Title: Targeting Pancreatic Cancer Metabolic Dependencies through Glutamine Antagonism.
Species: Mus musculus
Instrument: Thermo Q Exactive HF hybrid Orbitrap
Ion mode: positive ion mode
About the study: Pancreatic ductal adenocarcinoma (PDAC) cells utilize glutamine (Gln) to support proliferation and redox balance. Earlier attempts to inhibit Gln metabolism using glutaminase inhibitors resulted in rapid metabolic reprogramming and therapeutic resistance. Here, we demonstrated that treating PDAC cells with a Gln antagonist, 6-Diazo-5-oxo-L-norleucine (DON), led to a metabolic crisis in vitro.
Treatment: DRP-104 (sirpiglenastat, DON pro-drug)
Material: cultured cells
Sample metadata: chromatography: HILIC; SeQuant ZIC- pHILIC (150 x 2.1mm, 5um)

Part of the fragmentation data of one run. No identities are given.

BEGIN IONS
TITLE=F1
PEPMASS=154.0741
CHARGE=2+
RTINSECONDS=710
60.0574 10
89.0555 100
107.0658 29
121.8900 4
136.0638 23
154.0741 7
END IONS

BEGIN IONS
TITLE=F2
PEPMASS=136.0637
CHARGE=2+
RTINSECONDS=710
60.0574 7
77.9846 9
78.0069 9
78.0189 5
89.0555 100
109.0578 4
121.8521 7
121.8705 13
121.8955 8
136.0631 18
END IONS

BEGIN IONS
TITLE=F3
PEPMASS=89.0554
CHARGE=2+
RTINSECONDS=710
60.0574 61
75.7100 3
77.9592 6
77.9642 4
77.9691 3
77.9744 8
77.9832 19
77.9883 6
77.9978 9
78.0040 13
78.0099 10
78.0163 7
78.0212 8
82.4477 4
87.2284 4
89.0555 100
93.0954 4
94.2108 4
94.5500 3
101.0637 4
108.1307 4
108.6874 7
END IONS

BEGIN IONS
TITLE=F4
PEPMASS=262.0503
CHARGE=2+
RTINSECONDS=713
56.0503 3
60.0817 7
71.0739 10
77.9849 3
86.0972 37
96.9957 4
121.8452 3
176.9617 51
184.9668 13
202.9773 62
244.0403 14
262.0508 100
END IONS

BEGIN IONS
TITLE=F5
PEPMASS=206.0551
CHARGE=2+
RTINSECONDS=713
71.0738 5
77.9849 8
77.9996 5
78.0099 7
86.0972 18
121.8492 9
121.8647 6
121.8764 5
121.8862 4
121.8974 5
146.9819 100
206.0555 42
210.8238 7
END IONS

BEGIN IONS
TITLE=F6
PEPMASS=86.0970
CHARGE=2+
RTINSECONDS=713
56.0503 15
69.0344 27
71.0738 100
77.9752 7
77.9849 8
77.9904 11
78.0002 17
78.0074 5
78.0130 11
78.0200 7
78.0249 5
86.0972 78
END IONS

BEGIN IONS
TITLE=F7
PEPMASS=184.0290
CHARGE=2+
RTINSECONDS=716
60.0816 21
71.0738 21
86.0971 100
98.9848 49
104.1078 5
121.8929 4
125.0001 71
END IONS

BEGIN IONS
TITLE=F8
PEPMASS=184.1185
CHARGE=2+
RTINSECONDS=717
60.0816 18
71.0738 21
77.9845 6
78.0022 5
78.0064 5
86.0971 100
98.9847 41
104.1074 5
121.8427 4
121.8727 8
121.8966 5
125.0001 63
END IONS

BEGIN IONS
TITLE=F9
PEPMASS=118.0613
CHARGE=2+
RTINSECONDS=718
55.0299 18
72.0564 100
73.0404 31
76.0401 84
77.9818 5
78.0022 5
78.0080 7
89.0684 6
101.0351 60
118.0614 68
121.8425 5
121.8657 4
121.8821 5
121.8934 7
END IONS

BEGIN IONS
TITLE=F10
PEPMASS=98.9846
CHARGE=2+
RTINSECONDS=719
54.1730 4
59.7279 3
66.8999 3
75.0609 3
77.9644 5
77.9723 3
77.9785 5
77.9861 17
77.9912 8
77.9998 11
78.0038 8
78.0104 15
78.0151 7
78.0208 10
78.0430 3
82.0294 3
93.7249 4
98.9848 100
108.8611 3
108.8702 8
108.8790 5
116.9955 5
END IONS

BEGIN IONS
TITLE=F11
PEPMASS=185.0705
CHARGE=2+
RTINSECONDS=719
60.0816 10
61.0850 13
71.0737 6
72.0771 17
77.9965 4
78.0069 4
78.0130 4
86.0972 4
87.1004 100
98.9847 49
105.1107 6
121.8464 5
121.8716 8
121.8920 6
125.0001 56
126.0035 30
END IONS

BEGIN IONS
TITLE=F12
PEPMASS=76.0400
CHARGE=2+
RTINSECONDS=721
52.9343 24
54.1588 29
54.1729 36
57.4255 21
58.0661 32
76.0400 31
77.9627 44
77.9738 57
77.9837 87
77.9891 59
77.9998 100
78.0077 91
78.0131 44
78.0200 80
94.1557 34
END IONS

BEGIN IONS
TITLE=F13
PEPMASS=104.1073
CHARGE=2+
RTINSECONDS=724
52.5596 3
54.1741 4
58.0661 8
60.0817 36
64.8118 3
67.6201 3
77.9760 7
77.9886 17
77.9962 6
78.0020 15
78.0118 14
78.0219 8
93.7311 4
100.6771 3
104.1075 100
109.6459 4
109.6846 4
111.7437 3
121.8070 4
121.8247 4
121.8326 5
121.8478 15
121.8585 8
121.8730 23
121.8845 7
121.8932 18
121.9023 6
121.9229 4
121.9350 3
END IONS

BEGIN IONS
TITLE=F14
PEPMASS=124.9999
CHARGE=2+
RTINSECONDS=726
77.9846 10
77.9971 6
78.0072 12
78.0177 5
98.9847 100
121.8241 4
121.8495 8
121.8637 8
121.8750 6
121.8847 5
121.8953 7
125.0001 79
END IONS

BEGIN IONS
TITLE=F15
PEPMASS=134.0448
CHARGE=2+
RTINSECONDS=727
54.2187 8
72.9201 7
74.0245 100
77.9569 7
77.9668 6
77.9724 12
77.9771 18
77.9827 10
77.9865 36
77.9969 24
78.0050 30
78.0101 37
78.0180 10
78.0220 11
80.1364 6
87.2302 9
88.0399 69
109.5286 7
109.5490 8
116.0343 10
121.8293 15
121.8406 11
121.8487 38
121.8594 8
121.8685 37
121.8839 34
121.8937 44
121.9085 16
121.9182 14
127.7610 6
127.7747 7
END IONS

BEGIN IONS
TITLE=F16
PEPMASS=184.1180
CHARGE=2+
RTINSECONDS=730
60.0816 21
71.0738 19
77.9852 7
77.9969 6
78.0063 5
86.0971 100
98.9847 44
121.8454 6
121.8683 8
121.8864 5
121.8971 7
125.0001 66
END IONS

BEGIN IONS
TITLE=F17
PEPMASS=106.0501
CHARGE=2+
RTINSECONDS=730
60.0452 100
64.9282 9
77.9762 4
77.9864 10
77.9978 10
78.0064 5
78.0122 6
78.0202 4
88.0399 14
121.8461 8
121.8679 11
121.8941 12
END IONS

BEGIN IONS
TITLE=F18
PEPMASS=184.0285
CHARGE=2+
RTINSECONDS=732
60.0817 19
71.0738 24
77.9867 5
78.0076 4
86.0972 100
98.9847 48
104.1076 5
121.8691 5
121.8917 5
125.0001 64
END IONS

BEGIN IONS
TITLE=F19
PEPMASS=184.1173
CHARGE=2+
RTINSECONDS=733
60.0816 16
71.0738 18
77.9976 7
78.0089 7
86.0971 100
98.9848 37
104.1074 5
121.8466 7
121.8740 10
121.8953 8
125.0001 66
END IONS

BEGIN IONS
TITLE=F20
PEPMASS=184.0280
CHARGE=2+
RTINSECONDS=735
60.0816 19
71.0737 23
78.0089 5
86.0971 100
98.9848 50
104.1076 5
121.8491 4
121.8682 5
121.8950 4
125.0001 67
END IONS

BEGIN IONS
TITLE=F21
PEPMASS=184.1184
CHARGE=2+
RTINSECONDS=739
60.0816 19
71.0738 22
77.9858 7
77.9968 6
78.0057 6
78.0139 5
86.0971 100
98.9848 48
121.8420 5
121.8637 5
121.8811 6
121.8904 9
125.0002 72
END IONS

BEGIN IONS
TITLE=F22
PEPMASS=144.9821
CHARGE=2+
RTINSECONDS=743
62.9299 58
77.9735 4
77.9864 14
77.9905 5
77.9990 10
78.0032 6
78.0087 14
78.0138 5
78.0196 5
109.8213 5
121.8234 4
121.8492 14
121.8737 17
121.8928 14
121.9027 4
121.9141 5
121.9664 100
144.9825 8
END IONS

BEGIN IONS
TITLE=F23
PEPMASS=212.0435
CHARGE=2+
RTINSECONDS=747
58.0660 87
59.0499 19
72.0816 86
77.9864 17
77.9970 12
78.0104 12
88.0764 26
90.0556 15
90.0920 100
114.0664 15
121.8454 14
121.8662 12
121.8935 19
123.0113 77
168.0690 35
END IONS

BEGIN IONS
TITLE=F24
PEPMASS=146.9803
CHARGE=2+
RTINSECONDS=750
54.1714 5
64.9280 60
77.9697 7
77.9743 10
77.9796 9
77.9838 19
77.9894 8
77.9936 8
77.9991 19
78.0016 18
78.0065 13
78.0117 7
78.0140 10
78.0187 15
78.0274 8
84.3995 5
93.7266 6
95.0252 5
101.2595 6
103.1968 5
109.6240 7
109.6324 6
109.6433 4
109.6551 6
121.8199 10
121.8292 8
121.8395 8
121.8480 25
121.8673 33
121.8830 24
121.8928 29
121.9158 13
123.9646 100
127.8965 7
162.7981 6
END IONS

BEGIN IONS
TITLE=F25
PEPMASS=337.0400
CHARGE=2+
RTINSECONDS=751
77.9650 1
77.9749 2
77.9844 3
77.9902 3
77.9998 5
78.0068 2
78.0123 5
78.0195 2
78.0445 1
95.0065 1
109.5987 1
109.6077 2
109.6176 1
119.0107 2
120.9666 4
121.8251 2
121.8538 6
121.8733 7
121.8957 7
121.9205 2
125.0327 2
151.6438 1
167.0428 10
192.9879 6
197.0538 2
211.4739 4
221.0535 2
234.9970 1
239.0652 2
257.0744 18
267.0948 1
301.5197 2
316.5418 1
319.0296 4
337.0408 100
355.1472 1
END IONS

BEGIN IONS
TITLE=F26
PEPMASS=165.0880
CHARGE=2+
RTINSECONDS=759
77.9763 7
77.9824 6
77.9884 12
77.9952 8
78.0002 11
78.0092 16
78.0188 11
78.0243 4
88.0606 5
89.0686 17
100.0560 11
102.0716 8
118.0795 100
121.8259 6
121.8478 17
121.8718 20
121.8897 15
121.9004 5
121.9180 6
165.0884 24
END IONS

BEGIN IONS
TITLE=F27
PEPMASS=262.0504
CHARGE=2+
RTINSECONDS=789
60.0817 9
71.0737 9
77.9775 3
77.9844 6
77.9975 5
78.0084 6
78.0168 3
86.0971 39
96.9957 4
121.8460 7
121.8706 8
121.8799 3
121.8928 7
176.9615 51
184.9665 13
202.9771 62
212.6962 4
244.0403 13
262.0506 100
END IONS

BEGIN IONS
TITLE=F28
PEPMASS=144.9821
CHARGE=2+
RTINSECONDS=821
62.9299 51
77.9840 6
77.9897 8
77.9954 7
78.0014 6
78.0102 13
78.0192 5
109.4912 5
121.8478 14
121.8584 5
121.8706 16
121.8883 5
121.8991 9
121.9165 5
121.9665 100
144.9827 6
END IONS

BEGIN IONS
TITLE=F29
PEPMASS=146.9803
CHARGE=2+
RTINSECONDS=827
54.1725 5
64.9280 44
77.9667 6
77.9779 6
77.9799 4
77.9895 27
78.0008 25
78.0088 21
78.0144 9
78.0175 7
78.0225 10
78.0317 5
79.2349 5
82.9390 5
89.2739 5
94.7686 5
100.7436 5
112.3792 5
121.8068 6
121.8292 10
121.8497 29
121.8609 8
121.8716 35
121.8889 12
121.8990 27
121.9153 8
123.9646 100
127.4820 6
127.5030 7
127.5155 7
END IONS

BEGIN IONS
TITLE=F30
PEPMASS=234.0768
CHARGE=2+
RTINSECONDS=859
54.1582 5
54.1610 7
63.3885 5
65.8843 5
77.9660 7
77.9772 13
77.9877 30
77.9985 20
78.0074 11
78.0124 30
78.0202 10
78.1609 5
89.0993 5
94.5366 6
94.7075 6
94.7140 5
109.2632 5
109.2740 5
109.2823 7
112.0739 19
115.6674 6
121.8326 11
121.8531 32
121.8749 39
121.8914 11
121.9023 18
121.9179 11
127.4455 6
127.4576 7
135.6392 5
144.9932 87
180.6389 6
213.3177 10
213.3387 7
234.0774 100
END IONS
